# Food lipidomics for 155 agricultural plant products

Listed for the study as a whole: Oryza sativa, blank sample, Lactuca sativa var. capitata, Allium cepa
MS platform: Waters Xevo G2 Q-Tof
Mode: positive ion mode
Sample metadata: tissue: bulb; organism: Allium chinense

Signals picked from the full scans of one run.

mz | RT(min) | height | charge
850.785 | 9.03 | 3.9e2 | -
906.823 | 9.03 | 2.9e2 | -
930.828 | 9.03 | 7.3e2 | -
891.810 | 9.03 | 3.3e2 | -
714.512 | 9.04 | 7.0e2 | -
905.802 | 9.04 | 5.0e2 | -
971.871 | 9.04 | 3.7e2 | -
917.836 | 9.04 | 3.4e2 | -
419.313 | 9.04 | 3.3e2 | -
427.378 | 9.05 | 5.3e2 | -
199.171 | 9.05 | 4.6e2 | -
692.636 | 9.05 | 6.3e2 | -
880.820 | 9.05 | 3.4e2 | -
155.117 | 9.05 | 2.9e2 | -
666.613 | 9.06 | 5.6e2 | -
1041.005 | 9.06 | 4.2e2 | -
871.576 | 9.07 | 5.5e2 | 1
693.628 | 9.07 | 4.7e2 | -
706.662 | 9.07 | 3.5e2 | -
111.083 | 9.07 | 7.2e2 | -
151.123 | 9.07 | 5.1e2 | -
155.113 | 9.07 | 3.5e2 | -
170.132 | 9.07 | 8.8e2 | -
864.793 | 9.08 | 9.1e2 | -
690.512 | 9.08 | 3.6e2 | -
782.730 | 9.08 | 4.2e2 | -
207.161 | 9.08 | 3.7e2 | -
758.560 | 9.08 | 3.6e2 | -
931.847 | 9.08 | 3.3e2 | -
171.147 | 9.09 | 5.7e2 | -
114.091 | 9.09 | 3.6e2 | -
871.557 | 9.10 | 5.1e2 | -
865.804 | 9.10 | 4.5e2 | -
395.371 | 9.10 | 3.5e2 | -
1090.834 | 9.10 | 3.0e2 | -
129.102 | 9.10 | 6.8e2 | -
188.963 | 9.10 | 5.5e2 | -
893.828 | 9.10 | 3.1e2 | -
410.388 | 9.10 | 5.1e2 | -
118.087 | 9.11 | 5.5e2 | -
748.692 | 9.11 | 4.0e2 | -
998.969 | 9.11 | 7.9e2 | -
877.808 | 9.11 | 4.2e2 | -
1353.365 | 9.11 | 3.7e2 | -
865.816 | 9.11 | 3.5e2 | -
137.105 | 9.11 | 3.2e2 | -
199.166 | 9.11 | 3.1e2 | -
301.217 | 9.12 | 5.2e2 | -
903.840 | 9.12 | 3.5e2 | -
971.877 | 9.13 | 6.0e2 | -
125.108 | 9.13 | 5.5e2 | -
690.509 | 9.13 | 4.7e2 | -
1000.965 | 9.13 | 3.8e2 | -
485.427 | 9.13 | 3.1e2 | -
969.865 | 9.13 | 9.3e2 | -
183.145 | 9.13 | 6.5e2 | -
930.814 | 9.13 | 5.7e2 | -
707.658 | 9.13 | 5.6e2 | -
956.829 | 9.13 | 4.0e2 | -
1044.926 | 9.13 | 4.0e2 | -
707.647 | 9.14 | 5.9e2 | -
207.160 | 9.14 | 4.3e2 | -
219.176 | 9.14 | 4.0e2 | -
933.788 | 9.14 | 3.5e2 | -
302.222 | 9.14 | 3.6e2 | -
158.153 | 9.14 | 3.3e2 | -
942.824 | 9.15 | 5.9e2 | -
995.905 | 9.15 | 3.6e2 | -
782.565 | 9.15 | 3.5e2 | -
995.866 | 9.15 | 4.4e2 | -
716.520 | 9.15 | 3.4e2 | -
169.131 | 9.15 | 7.4e2 | -
999.962 | 9.15 | 6.0e2 | -
410.382 | 9.15 | 5.3e2 | -
125.106 | 9.15 | 4.7e2 | -
1391.393 | 9.15 | 4.0e2 | 1
1394.416 | 9.15 | 3.4e2 | -
996.884 | 9.16 | 5.5e2 | -
999.886 | 9.16 | 5.5e2 | -
156.138 | 9.16 | 3.6e2 | -
338.341 | 9.16 | 3.6e2 | -
171.130 | 9.16 | 3.4e2 | -
301.214 | 9.16 | 3.3e2 | -
190.958 | 9.16 | 8.0e2 | -
392.285 | 9.16 | 5.9e2 | -
167.035 | 9.17 | 4.2e2 | -
916.825 | 9.17 | 3.0e2 | -
1356.391 | 9.17 | 4.4e2 | 1
139.120 | 9.17 | 3.7e2 | -
902.799 | 9.18 | 4.2e2 | -
410.390 | 9.18 | 3.2e2 | -
997.878 | 9.18 | 3.3e2 | -
285.221 | 9.18 | 3.0e2 | -
427.373 | 9.19 | 4.7e2 | -
171.154 | 9.19 | 3.6e2 | -
419.311 | 9.19 | 2.9e2 | -
301.218 | 9.19 | 6.8e2 | -
183.149 | 9.19 | 5.4e2 | -
956.879 | 9.19 | 5.3e2 | -
995.879 | 9.19 | 3.2e2 | -
714.517 | 9.19 | 6.7e2 | -
128.104 | 9.19 | 5.9e2 | -
905.823 | 9.20 | 3.8e2 | -
871.559 | 9.20 | 3.2e2 | -
427.379 | 9.20 | 7.1e2 | -
125.109 | 9.20 | 5.3e2 | -
129.103 | 9.20 | 5.2e2 | -
403.230 | 9.20 | 2.9e2 | -
301.215 | 9.21 | 6.0e2 | -
852.796 | 9.21 | 7.2e2 | 1
998.972 | 9.21 | 6.1e2 | -
207.158 | 9.21 | 5.1e2 | -
890.818 | 9.22 | 4.4e2 | 1
783.584 | 9.23 | 3.5e2 | -
1393.441 | 9.23 | 3.4e2 | -
893.843 | 9.23 | 4.4e2 | -
190.955 | 9.23 | 8.2e2 | -
853.789 | 9.23 | 8.2e2 | -
128.107 | 9.23 | 5.9e2 | -
890.804 | 9.23 | 5.5e2 | -
871.568 | 9.23 | 5.0e2 | -
917.832 | 9.24 | 4.1e2 | -
879.823 | 9.24 | 3.7e2 | -
894.830 | 9.24 | 3.5e2 | -
680.624 | 9.24 | 4.6e2 | -
895.843 | 9.24 | 3.6e2 | -
1292.418 | 9.24 | 3.6e2 | -
392.291 | 9.25 | 4.7e2 | -
854.781 | 9.25 | 4.7e2 | -
1354.360 | 9.25 | 3.4e2 | -
171.148 | 9.25 | 5.4e2 | -
998.997 | 9.25 | 3.6e2 | -
998.969 | 9.26 | 3.5e2 | -
878.824 | 9.26 | 4.3e2 | -
1290.404 | 9.26 | 3.3e2 | -
188.960 | 9.26 | 9.5e2 | -
758.574 | 9.26 | 3.2e2 | -
199.171 | 9.26 | 3.2e2 | -
1293.406 | 9.26 | 3.0e2 | -
714.510 | 9.27 | 3.9e2 | -
880.808 | 9.27 | 4.8e2 | -
409.383 | 9.27 | 2.9e2 | -
167.035 | 9.28 | 5.0e2 | -
114.092 | 9.28 | 4.7e2 | -
383.366 | 9.28 | 4.1e2 | -
854.820 | 9.28 | 4.1e2 | -
876.796 | 9.28 | 3.6e2 | -
188.959 | 9.28 | 6.7e2 | -
199.166 | 9.28 | 6.5e2 | -
955.860 | 9.28 | 5.7e2 | -
916.838 | 9.28 | 3.8e2 | -
1354.405 | 9.29 | 4.1e2 | -
1291.419 | 9.29 | 3.9e2 | -
183.148 | 9.29 | 3.2e2 | -
878.816 | 9.29 | 8.7e2 | -
872.562 | 9.29 | 3.7e2 | -
999.965 | 9.30 | 3.8e2 | -
956.877 | 9.30 | 5.1e2 | -
880.830 | 9.30 | 5.0e2 | -
171.134 | 9.30 | 4.4e2 | -
199.168 | 9.30 | 4.1e2 | -
920.876 | 9.31 | 5.3e2 | -
151.125 | 9.31 | 3.4e2 | -
920.842 | 9.32 | 5.4e2 | -
279.154 | 9.32 | 3.3e2 | -
879.820 | 9.32 | 6.8e2 | -
955.871 | 9.32 | 6.7e2 | -
956.851 | 9.32 | 4.5e2 | -
995.878 | 9.32 | 4.0e2 | -
692.635 | 9.32 | 3.5e2 | -
125.110 | 9.33 | 5.3e2 | -
919.836 | 9.33 | 3.2e2 | -
151.116 | 9.33 | 8.2e2 | -
102.091 | 9.33 | 3.7e2 | -
209.083 | 9.33 | 3.2e2 | -
905.825 | 9.34 | 4.4e2 | -
871.554 | 9.34 | 3.2e2 | -
718.535 | 9.34 | 3.0e2 | -
149.025 | 9.34 | 9.4e2 | -
190.957 | 9.34 | 8.9e2 | -
171.149 | 9.34 | 7.5e2 | -
954.872 | 9.34 | 4.8e2 | -
125.098 | 9.34 | 3.1e2 | -
906.841 | 9.35 | 3.9e2 | -
880.851 | 9.35 | 3.1e2 | -
279.094 | 9.35 | 2.9e2 | -
943.842 | 9.35 | 8.7e2 | -
392.288 | 9.35 | 6.8e2 | -
155.117 | 9.35 | 3.6e2 | -
171.133 | 9.35 | 3.1e2 | -
783.578 | 9.35 | 3.0e2 | 1
691.510 | 9.35 | 2.8e2 | -
871.575 | 9.36 | 5.4e2 | -
946.887 | 9.36 | 3.3e2 | -
879.809 | 9.36 | 6.1e2 | -
207.155 | 9.36 | 4.4e2 | -
944.868 | 9.36 | 3.1e2 | -
782.572 | 9.36 | 3.9e2 | -
248.164 | 9.37 | 4.9e2 | -
943.859 | 9.37 | 9.7e2 | -
125.105 | 9.37 | 6.4e2 | -
866.815 | 9.37 | 3.6e2 | -
984.881 | 9.37 | 3.0e2 | -
114.091 | 9.38 | 5.3e2 | -
735.667 | 9.38 | 4.4e2 | -
338.331 | 9.38 | 4.1e2 | -
714.506 | 9.38 | 4.9e2 | -
128.107 | 9.39 | 4.9e2 | -
129.105 | 9.39 | 4.4e2 | -
878.809 | 9.39 | 5.7e2 | -
969.870 | 9.39 | 4.5e2 | -
301.223 | 9.39 | 3.4e2 | -
427.378 | 9.40 | 5.6e2 | -
125.109 | 9.40 | 4.6e2 | -
872.564 | 9.40 | 4.6e2 | -
207.157 | 9.40 | 3.6e2 | -
945.869 | 9.40 | 3.5e2 | -
709.672 | 9.40 | 3.3e2 | -
985.907 | 9.40 | 3.1e2 | -
737.694 | 9.40 | 6.7e2 | 1
699.608 | 9.40 | 3.3e2 | -
906.857 | 9.41 | 4.7e2 | -
824.769 | 9.41 | 3.4e2 | -
715.507 | 9.41 | 3.0e2 | -
190.958 | 9.42 | 7.8e2 | -
866.816 | 9.42 | 4.8e2 | -
183.150 | 9.42 | 5.6e2 | -
722.672 | 9.42 | 4.7e2 | -
692.523 | 9.43 | 4.0e2 | -
393.289 | 9.43 | 3.9e2 | -
392.283 | 9.43 | 6.2e2 | -
409.372 | 9.43 | 3.7e2 | -
968.872 | 9.43 | 3.3e2 | -
411.391 | 9.43 | 3.0e2 | -
700.609 | 9.43 | 2.8e2 | -
905.832 | 9.43 | 9.6e2 | 1
301.213 | 9.43 | 4.4e2 | -
810.755 | 9.43 | 4.0e2 | -
714.509 | 9.43 | 3.7e2 | -
1373.261 | 9.44 | 5.4e2 | 1
871.575 | 9.44 | 4.5e2 | -
785.526 | 9.44 | 4.4e2 | -
724.690 | 9.44 | 3.3e2 | -
880.835 | 9.44 | 2.9e2 | -
708.660 | 9.45 | 5.6e2 | -
758.563 | 9.45 | 3.7e2 | -
715.570 | 9.45 | 3.5e2 | -
1373.313 | 9.46 | 4.0e2 | -
151.117 | 9.46 | 3.6e2 | -
409.381 | 9.46 | 3.1e2 | -
1372.293 | 9.47 | 7.8e2 | -
279.157 | 9.47 | 5.2e2 | -
128.108 | 9.47 | 5.1e2 | -
167.032 | 9.47 | 3.8e2 | -
998.913 | 9.47 | 4.4e2 | -
690.521 | 9.48 | 3.0e2 | -
699.608 | 9.48 | 5.1e2 | -
957.863 | 9.48 | 4.6e2 | -
932.865 | 9.48 | 4.0e2 | -
1219.142 | 9.50 | 3.4e2 | -
207.161 | 9.50 | 3.2e2 | -
114.094 | 9.50 | 2.9e2 | -
716.520 | 9.50 | 3.6e2 | -
139.122 | 9.51 | 7.2e2 | -
156.135 | 9.51 | 5.1e2 | -
125.108 | 9.51 | 7.4e2 | -
301.215 | 9.51 | 5.4e2 | -
972.894 | 9.51 | 5.0e2 | -
190.954 | 9.52 | 5.6e2 | -
392.290 | 9.52 | 5.6e2 | -
118.088 | 9.52 | 3.7e2 | -
1221.120 | 9.53 | 3.4e2 | -
1466.434 | 9.53 | 3.2e2 | -
151.122 | 9.53 | 5.4e2 | -
188.959 | 9.54 | 8.8e2 | -
427.377 | 9.54 | 8.3e2 | -
129.102 | 9.54 | 5.1e2 | -
199.171 | 9.54 | 5.0e2 | -
183.153 | 9.54 | 3.9e2 | -
971.889 | 9.54 | 3.0e2 | -
1429.391 | 9.54 | 8.7e2 | -
398.377 | 9.54 | 4.3e2 | -
714.499 | 9.54 | 4.1e2 | -
690.502 | 9.54 | 3.4e2 | -
695.661 | 9.55 | 6.5e2 | -
279.159 | 9.55 | 3.9e2 | -
892.836 | 9.55 | 3.4e2 | -
1465.409 | 9.55 | 2.9e2 | -
968.855 | 9.55 | 4.6e2 | -
969.870 | 9.55 | 4.5e2 | -
1468.412 | 9.55 | 2.9e2 | -
301.219 | 9.56 | 4.3e2 | -
871.556 | 9.56 | 3.1e2 | -
155.119 | 9.56 | 3.0e2 | -
167.037 | 9.56 | 4.1e2 | -
690.512 | 9.56 | 3.8e2 | -
1430.386 | 9.56 | 3.4e2 | -
411.403 | 9.56 | 4.8e2 | -
279.157 | 9.56 | 4.2e2 | -
517.288 | 9.57 | 4.3e2 | -
915.585 | 9.58 | 3.7e2 | -
450.358 | 9.58 | 3.6e2 | -
142.123 | 9.58 | 3.2e2 | -
1220.132 | 9.58 | 2.9e2 | -
207.157 | 9.58 | 3.8e2 | -
1467.431 | 9.58 | 3.6e2 | -
692.533 | 9.58 | 3.2e2 | -
167.035 | 9.59 | 3.0e2 | -
205.071 | 9.59 | 7.1e2 | -
114.089 | 9.59 | 4.2e2 | -
1429.392 | 9.59 | 6.3e2 | 1
1026.918 | 9.59 | 3.7e2 | -
1366.427 | 9.59 | 3.2e2 | -
880.829 | 9.59 | 3.0e2 | -
708.674 | 9.59 | 2.9e2 | -
871.572 | 9.60 | 7.1e2 | -
962.824 | 9.60 | 4.2e2 | -
237.190 | 9.60 | 4.0e2 | -
155.114 | 9.60 | 3.6e2 | -
1220.156 | 9.60 | 3.1e2 | -
167.031 | 9.61 | 5.0e2 | -
1072.961 | 9.61 | 4.3e2 | -
690.521 | 9.61 | 3.8e2 | -
301.213 | 9.61 | 4.4e2 | -
782.570 | 9.61 | 3.6e2 | -
199.165 | 9.61 | 3.3e2 | -
409.384 | 9.61 | 2.9e2 | -
125.107 | 9.62 | 8.3e2 | -
411.398 | 9.62 | 7.5e2 | -
1221.103 | 9.62 | 3.7e2 | -
450.363 | 9.62 | 3.0e2 | -
982.886 | 9.62 | 9.4e2 | 1
714.522 | 9.62 | 5.2e2 | -
999.931 | 9.62 | 5.1e2 | -
690.505 | 9.62 | 4.8e2 | -
139.122 | 9.63 | 5.3e2 | -
984.907 | 9.63 | 4.3e2 | -
694.648 | 9.63 | 3.4e2 | -
151.128 | 9.64 | 4.3e2 | -
1424.360 | 9.64 | 3.0e2 | -
1023.915 | 9.64 | 2.9e2 | -
1429.397 | 9.64 | 3.5e2 | -
427.377 | 9.65 | 6.3e2 | -
871.559 | 9.65 | 4.8e2 | -
137.108 | 9.65 | 3.7e2 | -
872.581 | 9.65 | 3.5e2 | -
985.912 | 9.65 | 3.2e2 | -
714.495 | 9.65 | 3.2e2 | -
919.840 | 9.65 | 3.0e2 | -
279.156 | 9.65 | 7.8e2 | -
708.650 | 9.65 | 3.6e2 | -
1379.325 | 9.65 | 3.1e2 | -
169.126 | 9.66 | 5.7e2 | -
207.161 | 9.66 | 4.8e2 | -
151.124 | 9.66 | 4.7e2 | -
155.117 | 9.66 | 3.4e2 | -
188.961 | 9.67 | 7.7e2 | -
167.038 | 9.68 | 3.7e2 | -
983.887 | 9.68 | 3.6e2 | -
167.033 | 9.69 | 6.4e2 | -
113.071 | 9.70 | 5.7e2 | -
301.212 | 9.70 | 4.6e2 | -
919.861 | 9.70 | 3.6e2 | -
714.503 | 9.70 | 4.1e2 | -
708.673 | 9.70 | 3.2e2 | -
880.837 | 9.71 | 9.4e2 | -
142.119 | 9.71 | 5.7e2 | -
157.101 | 9.71 | 4.3e2 | -
199.171 | 9.71 | 4.0e2 | -
997.912 | 9.71 | 3.1e2 | -
129.101 | 9.71 | 5.5e2 | -
1220.122 | 9.71 | 5.1e2 | -
392.287 | 9.71 | 3.8e2 | -
758.567 | 9.72 | 8.2e2 | -
871.584 | 9.72 | 3.6e2 | -
945.869 | 9.72 | 3.0e2 | -
169.134 | 9.73 | 9.4e2 | -
114.090 | 9.73 | 7.5e2 | -
413.263 | 9.73 | 4.2e2 | -
945.848 | 9.73 | 3.2e2 | -
190.958 | 9.74 | 6.1e2 | -
871.570 | 9.74 | 5.0e2 | -
690.495 | 9.74 | 4.6e2 | -
114.094 | 9.74 | 3.5e2 | -
207.163 | 9.74 | 3.1e2 | -
691.522 | 9.74 | 2.9e2 | 1
906.859 | 9.75 | 5.5e2 | -
118.085 | 9.75 | 4.3e2 | -
169.137 | 9.76 | 6.9e2 | -
183.151 | 9.76 | 5.7e2 | -
128.107 | 9.76 | 4.9e2 | -
908.856 | 9.76 | 3.1e2 | -
392.283 | 9.76 | 5.1e2 | -
155.118 | 9.76 | 4.3e2 | -
190.960 | 9.77 | 8.2e2 | -
880.829 | 9.77 | 5.3e2 | -
908.831 | 9.77 | 3.2e2 | -
690.505 | 9.77 | 4.8e2 | -
906.833 | 9.77 | 3.7e2 | -
156.140 | 9.78 | 2.9e2 | -
